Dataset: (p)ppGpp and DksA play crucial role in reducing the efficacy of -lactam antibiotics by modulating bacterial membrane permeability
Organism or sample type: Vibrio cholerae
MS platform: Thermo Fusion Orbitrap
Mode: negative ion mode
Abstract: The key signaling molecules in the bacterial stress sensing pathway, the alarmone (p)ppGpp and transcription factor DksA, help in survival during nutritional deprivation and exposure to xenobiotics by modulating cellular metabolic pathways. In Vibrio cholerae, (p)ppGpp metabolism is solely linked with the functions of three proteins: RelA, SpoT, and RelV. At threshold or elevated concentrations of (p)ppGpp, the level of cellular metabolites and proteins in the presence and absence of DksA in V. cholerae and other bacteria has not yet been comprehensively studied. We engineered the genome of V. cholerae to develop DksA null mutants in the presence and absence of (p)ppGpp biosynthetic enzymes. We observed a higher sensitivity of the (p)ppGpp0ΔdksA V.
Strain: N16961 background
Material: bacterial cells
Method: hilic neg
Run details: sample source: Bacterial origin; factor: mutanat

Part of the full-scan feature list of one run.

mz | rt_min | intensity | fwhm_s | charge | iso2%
379.176 | 4.19 | 5.9e3 | 21 | - | -
342.726 | 4.19 | 5.3e3 | 25 | - | -
784.282 | 4.19 | 5.1e3 | 20 | - | -
149.024 | 4.19 | 4.7e3 | 12 | - | -
262.039 | 4.22 | 4.1e4 | 9 | - | -
228.051 | 4.22 | 1.3e4 | 11 | - | -
992.103 | 4.22 | 1.1e4 | 50 | - | -
261.893 | 4.22 | 8.4e3 | 18 | - | -
88.012 | 4.22 | 8.0e3 | 25 | - | -
493.605 | 4.22 | 7.3e3 | 44 | - | -
226.816 | 4.22 | 6.6e3 | 34 | - | -
259.040 | 4.22 | 6.5e3 | 9 | - | -
153.030 | 4.22 | 5.4e3 | 48 | - | -
626.431 | 4.22 | 4.7e3 | 18 | - | -
243.062 | 4.25 | 5.4e4 | 25 | 1 | -
297.153 | 4.25 | 2.5e4 | 121 | - | -
706.355 | 4.25 | 2.3e4 | 53 | - | -
690.381 | 4.25 | 2.2e4 | 53 | - | -
686.386 | 4.25 | 1.4e4 | 51 | - | -
612.453 | 4.25 | 1.4e4 | 57 | - | -
294.179 | 4.25 | 1.3e4 | 101 | - | -
522.547 | 4.25 | 1.1e4 | 62 | - | -
398.838 | 4.25 | 9.3e3 | 25 | - | -
268.793 | 4.25 | 8.3e3 | 46 | - | -
697.482 | 4.25 | 6.0e3 | 9 | - | -
246.074 | 4.25 | 5.3e3 | 30 | - | -
242.078 | 4.28 | 2.3e4 | 27 | - | -
173.012 | 4.28 | 2.3e4 | 11 | - | -
704.357 | 4.28 | 1.9e4 | 55 | - | -
986.111 | 4.28 | 1.5e4 | 53 | - | -
990.106 | 4.28 | 1.4e4 | 48 | - | -
312.172 | 4.28 | 1.2e4 | 103 | - | -
284.901 | 4.28 | 9.7e3 | 9 | - | -
187.038 | 4.28 | 9.5e3 | 21 | - | -
507.581 | 4.28 | 8.4e3 | 57 | - | -
138.032 | 4.28 | 8.2e3 | 7 | - | -
315.084 | 4.28 | 7.9e3 | 7 | - | -
175.009 | 4.28 | 7.6e3 | 7 | - | -
290.841 | 4.28 | 6.4e3 | 55 | - | -
158.127 | 4.28 | 6.3e3 | 66 | - | -
244.113 | 4.28 | 6.2e3 | 25 | - | -
372.988 | 4.28 | 5.8e3 | 20 | - | -
976.129 | 4.28 | 5.7e3 | 39 | - | -
239.202 | 4.28 | 4.8e3 | 32 | - | -
250.973 | 4.31 | 3.0e4 | 32 | - | -
485.273 | 4.31 | 2.8e4 | 18 | 1 | -
171.139 | 4.31 | 2.6e4 | 160 | - | -
988.108 | 4.31 | 1.3e4 | 53 | - | -
277.992 | 4.31 | 1.2e4 | 25 | - | -
257.151 | 4.31 | 1.0e4 | 14 | - | -
324.906 | 4.31 | 9.4e3 | 27 | - | -
248.973 | 4.31 | 8.8e3 | 163 | - | -
234.158 | 4.31 | 7.9e3 | 126 | - | -
968.140 | 4.31 | 7.2e3 | 23 | - | -
167.071 | 4.31 | 7.1e3 | 34 | - | -
236.996 | 4.31 | 7.0e3 | 30 | - | -
670.413 | 4.31 | 6.7e3 | 50 | - | -
164.035 | 4.31 | 6.5e3 | 50 | - | -
95.025 | 4.31 | 6.4e3 | 50 | - | -
474.768 | 4.31 | 6.2e3 | 23 | - | -
414.850 | 4.31 | 5.6e3 | 20 | - | -
147.030 | 4.31 | 5.1e3 | 11 | - | -
136.997 | 4.31 | 4.7e3 | 32 | - | -
199.170 | 4.34 | 4.1e4 | 124 | - | -
688.383 | 4.34 | 2.1e4 | 55 | - | -
151.061 | 4.34 | 2.0e4 | 73 | - | -
234.999 | 4.34 | 1.7e4 | 32 | - | -
262.018 | 4.34 | 1.4e4 | 30 | - | -
634.419 | 4.34 | 1.3e4 | 53 | - | -
283.786 | 4.34 | 9.9e3 | 59 | - | -
355.088 | 4.34 | 8.2e3 | 23 | - | -
114.934 | 4.34 | 5.9e3 | 43 | - | -
548.701 | 4.34 | 4.6e3 | 16 | - | -
199.072 | 4.37 | 2.9e4 | 9 | - | -
250.145 | 4.37 | 1.7e4 | 167 | - | -
166.051 | 4.37 | 1.5e4 | 103 | - | -
252.970 | 4.37 | 1.3e4 | 28 | - | -
258.955 | 4.37 | 1.3e4 | 7 | - | -
672.410 | 4.37 | 1.1e4 | 53 | - | -
285.783 | 4.37 | 1.0e4 | 64 | - | -
149.045 | 4.37 | 1.0e4 | 7 | - | -
326.903 | 4.37 | 7.0e3 | 32 | - | -
778.290 | 4.37 | 6.9e3 | 51 | - | -
244.982 | 4.37 | 6.9e3 | 85 | - | -
583.511 | 4.37 | 6.3e3 | 44 | - | -
565.540 | 4.37 | 5.8e3 | 21 | - | -
276.825 | 4.37 | 5.6e3 | 28 | - | -
715.402 | 4.37 | 5.4e3 | 16 | - | -
120.928 | 4.40 | 1.9e4 | 62 | - | -
102.957 | 4.40 | 1.3e4 | 76 | - | -
266.796 | 4.40 | 8.3e3 | 44 | - | -
292.838 | 4.40 | 6.9e3 | 23 | - | -
308.045 | 4.40 | 6.3e3 | 16 | - | -
118.041 | 4.40 | 4.9e3 | 28 | - | -
467.244 | 4.43 | 1.2e4 | 85 | - | -
390.083 | 4.43 | 1.1e4 | 27 | - | -
204.005 | 4.43 | 9.7e3 | 7 | - | -
399.134 | 4.43 | 7.4e3 | 20 | - | -
406.950 | 4.43 | 5.8e3 | 57 | - | -
232.059 | 4.43 | 5.2e3 | 20 | - | -
222.052 | 4.43 | 5.0e3 | 12 | - | -
74.025 | 4.46 | 3.3e4 | 12 | - | -
367.136 | 4.46 | 2.3e4 | 11 | - | -
219.979 | 4.46 | 1.7e4 | 9 | - | -
104.035 | 4.46 | 1.0e4 | 9 | - | -
972.134 | 4.46 | 9.9e3 | 51 | - | -
248.174 | 4.46 | 8.7e3 | 101 | - | -
766.311 | 4.46 | 8.2e3 | 51 | - | -
346.928 | 4.46 | 7.4e3 | 103 | - | -
171.030 | 4.46 | 6.1e3 | 23 | - | -
746.343 | 4.46 | 6.1e3 | 27 | - | -
585.509 | 4.46 | 4.8e3 | 27 | - | -
602.472 | 4.46 | 4.5e3 | 14 | - | -
618.445 | 4.49 | 1.2e4 | 60 | - | -
764.313 | 4.49 | 1.1e4 | 32 | - | -
694.375 | 4.49 | 9.3e3 | 57 | - | -
524.544 | 4.49 | 9.3e3 | 66 | - | -
984.114 | 4.49 | 9.3e3 | 50 | - | -
748.339 | 4.49 | 6.6e3 | 20 | - | -
300.086 | 4.49 | 6.1e3 | 41 | - | -
750.337 | 4.49 | 5.6e3 | 18 | - | -
314.731 | 4.49 | 5.5e3 | 51 | - | -
567.537 | 4.49 | 5.0e3 | 20 | - | -
165.069 | 4.49 | 4.9e3 | 20 | - | -
762.316 | 4.52 | 1.2e4 | 32 | - | -
974.132 | 4.52 | 8.2e3 | 48 | - | -
782.285 | 4.52 | 8.1e3 | 46 | - | -
354.106 | 4.52 | 7.9e3 | 25 | - | -
620.443 | 4.52 | 7.2e3 | 46 | - | -
300.869 | 4.52 | 6.7e3 | 35 | - | -
768.308 | 4.52 | 6.2e3 | 43 | - | -
405.922 | 4.52 | 5.6e3 | 18 | - | -
123.020 | 4.52 | 5.0e3 | 16 | - | -
398.131 | 4.55 | 4.7e4 | 27 | - | -
262.049 | 4.55 | 2.5e4 | 30 | - | -
248.033 | 4.55 | 2.2e4 | 27 | - | -
318.167 | 4.55 | 1.3e4 | 16 | - | -
188.046 | 4.55 | 1.0e4 | 32 | - | -
140.035 | 4.55 | 5.2e3 | 12 | - | -
229.119 | 4.57 | 4.9e4 | 11 | 1 | -
238.004 | 4.57 | 3.5e4 | 30 | - | -
240.001 | 4.57 | 1.4e4 | 28 | - | -
222.030 | 4.57 | 1.1e4 | 23 | - | -
400.198 | 4.57 | 8.0e3 | 9 | - | -
147.045 | 4.60 | 5.6e4 | 30 | 1 | -
302.007 | 4.60 | 1.1e4 | 25 | - | -
300.009 | 4.60 | 9.2e3 | 41 | - | -
203.087 | 4.60 | 8.7e3 | 23 | - | -
151.040 | 4.60 | 6.1e3 | 57 | - | -
114.056 | 4.60 | 6.0e3 | 30 | - | -
110.036 | 4.60 | 5.7e3 | 48 | - | -
198.075 | 4.60 | 5.4e3 | 34 | - | -
132.030 | 4.63 | 6.0e4 | 9 | - | -
229.083 | 4.63 | 2.3e4 | 11 | - | -
326.110 | 4.63 | 1.2e4 | 25 | - | -
185.994 | 4.66 | 4.3e4 | 11 | - | -
203.965 | 4.66 | 3.3e4 | 11 | - | -
164.012 | 4.66 | 3.2e4 | 11 | - | -
275.901 | 4.66 | 2.3e4 | 7 | - | -
277.898 | 4.66 | 1.6e4 | 7 | - | -
351.830 | 4.66 | 1.6e4 | 9 | - | -
349.833 | 4.66 | 1.6e4 | 7 | - | -
288.877 | 4.66 | 1.5e4 | 9 | - | -
187.991 | 4.66 | 1.5e4 | 9 | - | -
213.013 | 4.66 | 1.4e4 | 9 | - | -
228.987 | 4.66 | 1.4e4 | 7 | - | -
425.763 | 4.66 | 1.3e4 | 7 | - | -
227.961 | 4.66 | 1.3e4 | 9 | - | -
166.009 | 4.66 | 1.2e4 | 7 | - | -
199.038 | 4.66 | 1.0e4 | 7 | - | -
359.125 | 4.66 | 9.3e3 | 11 | - | -
353.828 | 4.66 | 8.9e3 | 7 | - | -
573.628 | 4.66 | 8.4e3 | 7 | - | -
129.032 | 4.66 | 8.3e3 | 7 | - | -
72.009 | 4.66 | 6.7e3 | 37 | - | -
409.789 | 4.66 | 5.9e3 | 7 | - | -
351.177 | 4.66 | 5.8e3 | 16 | - | -
277.015 | 4.66 | 5.8e3 | 18 | - | -
329.992 | 4.66 | 5.6e3 | 14 | - | -
280.104 | 4.69 | 4.6e4 | 37 | 1 | -
266.088 | 4.69 | 2.2e4 | 35 | - | -
290.874 | 4.69 | 1.6e4 | 9 | - | -
226.012 | 4.69 | 1.3e4 | 7 | - | -
211.997 | 4.69 | 1.3e4 | 7 | - | -
100.040 | 4.69 | 9.3e3 | 21 | - | -
350.948 | 4.69 | 5.2e3 | 20 | - | -
292.130 | 4.69 | 4.8e3 | 11 | - | -
214.049 | 4.72 | 2.9e4 | 32 | - | -
297.244 | 4.72 | 1.8e4 | 99 | - | -
206.017 | 4.72 | 1.2e4 | 39 | - | -
144.045 | 4.72 | 1.1e4 | 94 | - | -
123.902 | 4.72 | 6.7e3 | 43 | - | -
130.069 | 4.72 | 4.4e3 | 27 | - | -
228.064 | 4.75 | 4.6e4 | 32 | - | -
244.130 | 4.75 | 1.9e4 | 18 | - | -
131.084 | 4.75 | 1.1e4 | 39 | - | -
130.105 | 4.75 | 7.3e3 | 21 | - | -
527.880 | 4.75 | 5.3e3 | 16 | - | -
649.713 | 4.78 | 1.8e4 | 12 | 2 | -
615.789 | 4.78 | 1.8e4 | 20 | - | -
201.124 | 4.78 | 1.6e4 | 9 | - | -
221.046 | 4.78 | 1.3e4 | 7 | - | -
212.090 | 4.78 | 1.1e4 | 37 | - | -
675.745 | 4.78 | 9.4e3 | 18 | - | -
693.716 | 4.78 | 9.3e3 | 20 | - | -
687.724 | 4.78 | 8.8e3 | 20 | - | -
765.651 | 4.78 | 8.2e3 | 20 | - | -
466.930 | 4.78 | 6.8e3 | 12 | - | -
486.024 | 4.78 | 6.5e3 | 14 | - | -
915.514 | 4.78 | 6.0e3 | 9 | - | -
751.675 | 4.78 | 4.8e3 | 14 | - | -
204.020 | 4.81 | 3.8e4 | 34 | - | -
135.030 | 4.81 | 3.7e4 | 21 | - | -
161.045 | 4.81 | 3.6e4 | 27 | - | -
691.719 | 4.81 | 1.8e4 | 20 | - | -
319.045 | 4.81 | 1.4e4 | 7 | - | -
525.882 | 4.81 | 9.8e3 | 18 | - | -
285.083 | 4.81 | 9.4e3 | 27 | - | -
106.041 | 4.81 | 9.3e3 | 119 | - | -
357.104 | 4.81 | 7.9e3 | 23 | - | -
468.927 | 4.81 | 7.3e3 | 14 | - | -
118.041 | 4.81 | 7.3e3 | 16 | - | -
821.612 | 4.81 | 6.2e3 | 16 | - | -
677.742 | 4.81 | 5.6e3 | 18 | - | -
154.037 | 4.81 | 5.4e3 | 23 | - | -
102.028 | 4.81 | 4.8e3 | 36 | - | -
505.880 | 4.84 | 3.7e4 | 20 | - | -
242.052 | 4.84 | 3.3e4 | 20 | - | -
357.001 | 4.84 | 2.8e4 | 7 | - | -
71.014 | 4.84 | 2.7e4 | 27 | - | -
358.998 | 4.84 | 1.5e4 | 7 | - | -
341.027 | 4.84 | 1.3e4 | 9 | - | -
362.898 | 4.84 | 1.1e4 | 18 | - | -
310.151 | 4.84 | 9.0e3 | 14 | - | -
328.090 | 4.84 | 8.8e3 | 20 | - | -
215.104 | 4.84 | 8.6e3 | 7 | - | -
151.026 | 4.84 | 8.4e3 | 7 | - | -
561.841 | 4.84 | 6.3e3 | 11 | - | -
453.947 | 4.84 | 6.2e3 | 11 | - | -
523.885 | 4.84 | 6.1e3 | 20 | - | -
619.783 | 4.84 | 6.0e3 | 11 | - | -
332.162 | 4.84 | 5.4e3 | 27 | - | -
366.893 | 4.84 | 5.0e3 | 16 | - | -
913.516 | 4.84 | 4.8e3 | 14 | - | -
899.540 | 4.84 | 4.8e3 | 12 | - | -
382.060 | 4.84 | 4.7e3 | 9 | - | -
100.004 | 4.84 | 4.7e3 | 16 | - | -
143.035 | 4.87 | 3.5e4 | 21 | - | -
429.950 | 4.87 | 2.7e4 | 18 | - | -
431.947 | 4.87 | 2.1e4 | 16 | - | -
539.859 | 4.87 | 1.9e4 | 20 | - | -
340.043 | 4.87 | 1.6e4 | 20 | - | -
689.721 | 4.87 | 1.6e4 | 20 | - | -
565.176 | 4.87 | 1.2e4 | 12 | - | -
581.809 | 4.87 | 1.2e4 | 18 | - | -
451.950 | 4.87 | 1.1e4 | 20 | - | -
489.906 | 4.87 | 1.1e4 | 20 | - | -
364.895 | 4.87 | 1.0e4 | 25 | - | -
613.792 | 4.87 | 9.9e3 | 18 | - | -
168.981 | 4.87 | 9.2e3 | 9 | - | -
839.584 | 4.87 | 9.2e3 | 20 | - | -
898.881 | 4.87 | 8.5e3 | 12 | - | -
488.021 | 4.87 | 6.5e3 | 20 | - | -
433.944 | 4.87 | 6.0e3 | 12 | - | -
342.040 | 4.87 | 5.3e3 | 9 | - | -
671.750 | 4.87 | 5.0e3 | 11 | - | -
467.923 | 4.90 | 5.8e4 | 20 | - | -
393.991 | 4.90 | 5.5e4 | 21 | 1 | 21
503.882 | 4.90 | 3.1e4 | 20 | - | -
617.786 | 4.90 | 1.4e4 | 21 | - | -
677.083 | 4.90 | 1.3e4 | 16 | - | -
563.838 | 4.90 | 1.1e4 | 20 | - | -
439.979 | 4.90 | 1.1e4 | 11 | - | -
599.815 | 4.90 | 1.0e4 | 16 | - | -
364.088 | 4.90 | 9.5e3 | 18 | - | -
464.023 | 4.90 | 8.4e3 | 14 | - | -
350.072 | 4.90 | 8.0e3 | 18 | - | -
288.966 | 4.90 | 7.6e3 | 12 | - | -
462.148 | 4.90 | 7.0e3 | 11 | - | -
239.077 | 4.90 | 6.8e3 | 16 | - | -
236.971 | 4.90 | 6.2e3 | 46 | - | -
187.861 | 4.90 | 5.6e3 | 9 | - | -
85.004 | 4.90 | 5.5e3 | 66 | - | -
280.812 | 4.90 | 5.0e3 | 16 | - | -
125.024 | 4.90 | 4.8e3 | 23 | - | -
261.893 | 4.90 | 4.7e3 | 18 | - | -
380.062 | 4.93 | 5.9e4 | 16 | 1 | -
465.926 | 4.93 | 5.4e4 | 20 | - | -
366.046 | 4.93 | 4.3e4 | 18 | 1 | -
469.921 | 4.93 | 2.4e4 | 20 | - | -
541.856 | 4.93 | 2.3e4 | 20 | - | -
675.086 | 4.93 | 2.0e4 | 16 | - | -
579.812 | 4.93 | 1.8e4 | 20 | - | -
543.854 | 4.93 | 1.5e4 | 20 | - | -
751.016 | 4.93 | 1.4e4 | 18 | - | -
413.976 | 4.93 | 1.4e4 | 18 | - | -
487.908 | 4.93 | 1.1e4 | 16 | - | -
449.952 | 4.93 | 1.0e4 | 20 | - | -
673.748 | 4.93 | 9.9e3 | 20 | - | -
577.815 | 4.93 | 8.9e3 | 20 | - | -
841.581 | 4.93 | 7.1e3 | 18 | - | -
441.976 | 4.93 | 6.8e3 | 9 | - | -
507.877 | 4.96 | 2.0e4 | 21 | - | -
376.020 | 4.96 | 7.2e3 | 16 | - | -
825.607 | 4.96 | 6.3e3 | 16 | - | -
93.009 | 4.96 | 5.4e3 | 9 | - | -
345.080 | 4.99 | 5.2e4 | 7 | - | -
150.042 | 4.99 | 5.1e4 | 18 | - | -
319.058 | 4.99 | 4.4e4 | 11 | - | -
169.062 | 4.99 | 4.2e4 | 11 | - | -
222.968 | 4.99 | 4.0e4 | 7 | - | -
149.045 | 4.99 | 4.0e4 | 11 | - | -
161.842 | 4.99 | 3.5e4 | 7 | - | -
412.091 | 4.99 | 3.5e4 | 18 | - | -
265.148 | 4.99 | 3.4e4 | 7 | - | -
283.082 | 4.99 | 3.1e4 | 11 | - | -
160.061 | 4.99 | 3.1e4 | 29 | - | -
339.200 | 4.99 | 2.8e4 | 7 | - | -
207.051 | 4.99 | 2.8e4 | 7 | - | -
154.965 | 4.99 | 2.6e4 | 5 | - | -
414.088 | 4.99 | 2.5e4 | 11 | - | -
213.017 | 4.99 | 1.5e4 | 20 | - | -
392.183 | 4.99 | 1.5e4 | 13 | - | -
257.057 | 4.99 | 1.1e4 | 44 | - | -
136.863 | 4.99 | 8.9e3 | 62 | - | -
331.150 | 4.99 | 6.7e3 | 16 | - | -
178.037 | 4.99 | 6.6e3 | 11 | - | -
117.003 | 5.02 | 1.2e4 | 5 | - | -
565.263 | 5.02 | 4.6e3 | 7 | - | -
400.111 | 5.05 | 3.6e4 | 7 | - | -
338.817 | 5.05 | 2.3e4 | 11 | - | -
340.814 | 5.05 | 2.2e4 | 13 | - | -
297.083 | 5.05 | 2.0e4 | 5 | - | -
230.905 | 5.05 | 1.7e4 | 11 | - | -
266.882 | 5.05 | 1.4e4 | 11 | - | -
288.864 | 5.05 | 1.2e4 | 13 | - | -
235.919 | 5.05 | 9.8e3 | 9 | - | -
243.881 | 5.05 | 9.2e3 | 9 | - | -
342.812 | 5.05 | 9.1e3 | 11 | - | -
306.835 | 5.05 | 8.4e3 | 11 | - | -
248.911 | 5.05 | 7.8e3 | 9 | - | -
277.861 | 5.08 | 5.7e4 | 11 | - | -
346.934 | 5.08 | 5.6e4 | 7 | - | -
228.908 | 5.08 | 5.1e4 | 11 | - | -
279.858 | 5.08 | 5.0e4 | 11 | - | -
310.958 | 5.08 | 4.0e4 | 7 | - | -
458.823 | 5.08 | 3.2e4 | 7 | - | -
384.891 | 5.08 | 3.2e4 | 7 | - | -
348.932 | 5.08 | 2.6e4 | 7 | - | -
460.820 | 5.08 | 2.6e4 | 7 | - | -
348.914 | 5.08 | 2.6e4 | 7 | - | -
176.975 | 5.08 | 2.5e4 | 11 | - | -
238.937 | 5.08 | 2.5e4 | 11 | - | -
264.885 | 5.08 | 2.2e4 | 11 | - | -
217.971 | 5.08 | 2.1e4 | 9 | - | -
281.855 | 5.08 | 1.9e4 | 9 | - | -
420.867 | 5.08 | 1.7e4 | 9 | - | -
212.934 | 5.08 | 1.7e4 | 11 | - | -
422.864 | 5.08 | 1.6e4 | 7 | - | -
241.884 | 5.08 | 1.5e4 | 11 | - | -
368.917 | 5.08 | 1.5e4 | 7 | - | -
214.996 | 5.08 | 1.4e4 | 11 | - | -
362.796 | 5.08 | 1.3e4 | 14 | - | -
332.940 | 5.08 | 1.3e4 | 7 | - | -
252.952 | 5.08 | 1.1e4 | 9 | - | -
496.779 | 5.08 | 1.0e4 | 7 | - | -
412.750 | 5.08 | 8.0e3 | 9 | - | -
113.024 | 5.11 | 6.0e4 | 27 | - | -
243.062 | 5.11 | 4.5e4 | 18 | - | -
135.031 | 5.11 | 4.4e4 | 7 | - | -
111.009 | 5.11 | 2.4e4 | 7 | - | -
216.945 | 5.11 | 1.9e4 | 9 | - | -
141.056 | 5.11 | 8.2e3 | 82 | - | -
164.035 | 5.11 | 5.4e3 | 23 | - | -
127.040 | 5.14 | 4.0e4 | 9 | - | -
302.840 | 5.14 | 3.9e4 | 11 | - | -
304.838 | 5.14 | 2.9e4 | 13 | - | -
452.703 | 5.14 | 2.4e4 | 13 | - | -
378.770 | 5.14 | 2.4e4 | 14 | - | -
376.773 | 5.14 | 2.1e4 | 13 | - | -
286.867 | 5.14 | 1.9e4 | 11 | - | -
454.700 | 5.14 | 1.8e4 | 11 | - | -
436.729 | 5.14 | 1.7e4 | 11 | - | -
512.659 | 5.14 | 1.3e4 | 14 | - | -
510.661 | 5.14 | 1.3e4 | 11 | - | -
201.997 | 5.14 | 1.3e4 | 14 | - | -
380.768 | 5.14 | 1.3e4 | 14 | - | -
438.726 | 5.14 | 1.2e4 | 9 | - | -
414.747 | 5.14 | 1.1e4 | 11 | - | -
117.005 | 5.14 | 1.1e4 | 7 | - | -
360.799 | 5.14 | 1.1e4 | 11 | - | -
586.591 | 5.14 | 9.3e3 | 14 | - | -
324.840 | 5.14 | 6.8e3 | 9 | - | -
301.152 | 5.14 | 6.4e3 | 7 | - | -
171.030 | 5.17 | 2.2e4 | 7 | - | -
526.636 | 5.17 | 1.7e4 | 13 | - | -
450.706 | 5.17 | 1.4e4 | 14 | - | -
528.633 | 5.17 | 1.4e4 | 13 | - | -
434.732 | 5.17 | 1.0e4 | 11 | - | -
602.566 | 5.17 | 8.1e3 | 11 | - | -
